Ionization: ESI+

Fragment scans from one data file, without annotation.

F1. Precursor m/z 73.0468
{"moz": [55.0547, 55.9349, 61.0108, 62.9898, 67.9811, 69.7895, 71.0291, 71.0385, 73.0470], "ab": [296, 36, 226, 80, 9, 60, 25, 16, 1000]}

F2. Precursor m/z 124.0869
{"moz": [50.7354, 54.4067, 62.3617, 69.9541, 71.2556, 73.4656, 84.4177, 100.6774, 105.7877, 112.2705, 121.5253], "ab": [146, 161, 169, 1000, 228, 150, 124, 111, 145, 114, 115]}

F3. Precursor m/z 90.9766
{"moz": [61.0204, 65.9429, 86.8730], "ab": [1000, 106, 105]}

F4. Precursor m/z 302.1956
{"moz": [129.8907, 139.9411, 194.1175, 195.0707, 195.1027, 195.1380, 196.0912, 210.8394, 224.8969, 273.0225, 293.9763], "ab": [148, 153, 1000, 315, 231, 784, 196, 142, 189, 145, 144]}

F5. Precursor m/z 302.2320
{"moz": [61.9857, 173.0612, 194.1174, 195.1031, 201.0549, 224.8978, 278.8767], "ab": [121, 136, 549, 167, 1000, 221, 152]}

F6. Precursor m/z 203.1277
{"moz": [63.0337, 133.1008, 147.8532, 194.1172], "ab": [232, 286, 226, 1000]}

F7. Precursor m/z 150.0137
{"moz": [62.9819, 71.0423, 119.0070, 120.0031, 136.9335, 150.0134], "ab": [747, 47, 45, 1000, 40, 518]}

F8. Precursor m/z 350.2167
{"moz": [53.9303, 55.0615, 55.9924, 73.0648, 91.8744, 136.0416, 181.1302, 194.1173, 250.1942], "ab": [86, 87, 92, 88, 93, 88, 82, 1000, 84]}

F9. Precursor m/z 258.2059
{"moz": [56.9186, 63.9938, 71.0938, 83.8944, 91.9637, 101.0702, 142.9579, 161.7979, 180.0596, 194.1172, 195.1379, 196.0910, 196.1417, 197.9497, 209.9741, 218.7490, 238.0019, 253.8794], "ab": [31, 44, 69, 33, 44, 126, 33, 141, 138, 1000, 146, 37, 266, 31, 39, 125, 130, 44]}

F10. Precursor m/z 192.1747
{"moz": [69.9628, 93.0575, 116.9664, 117.9662, 119.0498, 133.0643, 139.9824, 140.9826, 168.9782, 192.1750], "ab": [25, 19, 5, 5, 5, 7, 12, 24, 35, 1000]}

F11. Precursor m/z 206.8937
{"moz": [62.9597, 69.7598, 147.0804, 194.1173], "ab": [156, 1000, 348, 204]}

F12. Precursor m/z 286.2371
{"moz": [53.9119, 69.8962, 88.0490, 93.8716, 129.0099, 139.0058, 143.9668, 174.9617, 194.1181, 195.1038, 195.1376, 195.9138, 196.0896, 201.1932], "ab": [44, 285, 40, 44, 185, 1000, 39, 593, 357, 67, 318, 42, 45, 39]}
